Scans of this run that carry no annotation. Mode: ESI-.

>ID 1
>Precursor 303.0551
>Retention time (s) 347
m/z	相対強度
245.0429	50
188.1216	25
162.0773	50
144.0710	25
124.0337	25
118.0500	100
74.0217	25
59.0104	25

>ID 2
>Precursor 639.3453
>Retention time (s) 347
m/z	相対強度
639.3481	100
637.3387	1
522.2874	1
522.2650	1
414.2288	1
369.2060	1
369.1898	2
298.1520	1
260.0968	1
259.0938	2

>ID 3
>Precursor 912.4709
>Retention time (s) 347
m/z	相対強度
912.4728	63
640.3433	10
639.3303	100

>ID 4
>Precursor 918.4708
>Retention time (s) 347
m/z	相対強度
918.4588	100
912.5280	9
912.4897	33
900.4666	9
900.4413	14
900.4118	9
889.4700	14
888.4562	71
639.3445	60
259.0938	9

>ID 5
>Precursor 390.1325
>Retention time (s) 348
m/z	相対強度
293.0811	67
259.0849	67
218.0538	100
199.0750	67
160.0640	33
155.0743	33
128.0421	33
128.0325	67
118.0515	100
78.9164	33

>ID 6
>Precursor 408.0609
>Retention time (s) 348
m/z	相対強度
316.0094	60
267.0246	40
245.0495	40
241.9776	60
193.0019	40
192.9824	40
174.9825	100
118.0515	60
78.9626	20
61.9851	20

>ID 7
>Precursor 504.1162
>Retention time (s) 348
m/z	相対強度
378.0822	50
281.0732	50
259.0871	75
237.0370	25
200.0457	25
192.0193	25
152.9903	25
123.0171	25
118.0485	100
100.0396	25

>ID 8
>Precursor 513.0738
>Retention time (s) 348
m/z	相対強度
245.0385	100
152.9973	8

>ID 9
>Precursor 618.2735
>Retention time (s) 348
m/z	相対強度
618.2643	100
588.2720	11
574.2641	26
574.2304	21
530.2365	11
530.2203	11
259.0826	11
245.0495	75
152.9851	11
118.0469	11

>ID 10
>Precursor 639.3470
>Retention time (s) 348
m/z	相対強度
639.3376	100
618.2748	1
369.1899	2
259.0849	2

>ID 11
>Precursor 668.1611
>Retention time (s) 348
m/z	相対強度
640.3399	8
639.3411	100
386.0802	22
259.0871	9
245.0407	10

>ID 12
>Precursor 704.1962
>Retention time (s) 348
m/z	相対強度
639.3553	100
563.1326	21
519.1325	21
422.1048	21
386.0968	21
386.0802	53
260.0991	11
259.0871	66
245.0429	42
118.0485	21

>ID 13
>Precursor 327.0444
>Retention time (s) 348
m/z	相対強度
245.0451	100
207.0418	9
207.0276	6
171.0035	28
153.0008	70
78.9614	40

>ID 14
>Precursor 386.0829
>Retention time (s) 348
m/z	相対強度
245.0429	100
171.0054	20
152.9973	38
78.9601	11

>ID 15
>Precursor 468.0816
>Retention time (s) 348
m/z	相対強度
245.0429	100
171.0090	4
152.9973	26

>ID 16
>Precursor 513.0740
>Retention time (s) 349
m/z	相対強度
245.0407	100
152.9955	8

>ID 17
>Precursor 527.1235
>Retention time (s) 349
m/z	相対強度
386.0829	21
259.0894	14
245.0429	100
152.9990	4
118.0500	5

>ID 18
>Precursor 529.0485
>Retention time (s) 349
m/z	相対強度
386.0719	5
259.0916	7
245.0407	100
152.9938	7

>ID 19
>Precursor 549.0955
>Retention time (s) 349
m/z	相対強度
457.0524	38
437.0590	25
437.0385	25
386.0636	25
323.0269	25
316.0194	51
259.0916	38
245.0429	100
118.0469	25
111.0206	38

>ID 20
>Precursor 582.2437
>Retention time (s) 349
m/z	相対強度
539.2206	40
538.2259	60
462.1946	60
437.0796	40
418.1734	100
284.1061	20
259.0894	20
245.0473	60
245.0385	60
221.0833	40

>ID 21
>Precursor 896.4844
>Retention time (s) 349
m/z	相対強度
896.4783	100

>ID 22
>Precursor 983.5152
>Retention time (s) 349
m/z	相対強度
983.5120	85
897.4756	12
896.4783	100

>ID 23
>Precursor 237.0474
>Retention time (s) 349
m/z	相対強度
118.0500	57
74.0254	100

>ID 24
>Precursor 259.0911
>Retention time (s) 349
m/z	相対強度
118.0500	100
74.0242	98

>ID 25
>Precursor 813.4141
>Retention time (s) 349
m/z	相対強度
813.4238	100
795.3789	6
692.0993	6
386.0857	11
259.0939	6
245.0429	6

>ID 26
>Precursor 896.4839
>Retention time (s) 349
m/z	相対強度
896.4781	100

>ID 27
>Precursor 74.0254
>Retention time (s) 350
m/z	相対強度
74.0254	100
58.0097	20
44.9981	60

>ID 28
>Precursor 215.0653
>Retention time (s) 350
m/z	相対強度
118.0515	27
74.0242	100

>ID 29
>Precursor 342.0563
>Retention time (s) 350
m/z	相対強度
245.0407	23
180.0653	11
171.0054	57
152.9973	92
96.9688	10
78.9576	100

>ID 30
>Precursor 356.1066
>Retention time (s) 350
m/z	相対強度
259.0939	8
171.0752	8
118.0485	100
74.0254	61

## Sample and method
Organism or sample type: Homo sapiens
Mass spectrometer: ABI Sciex 6600 TripleTOF
Genotype: circLARP2 knockout
Material: Cultured cells
Strain: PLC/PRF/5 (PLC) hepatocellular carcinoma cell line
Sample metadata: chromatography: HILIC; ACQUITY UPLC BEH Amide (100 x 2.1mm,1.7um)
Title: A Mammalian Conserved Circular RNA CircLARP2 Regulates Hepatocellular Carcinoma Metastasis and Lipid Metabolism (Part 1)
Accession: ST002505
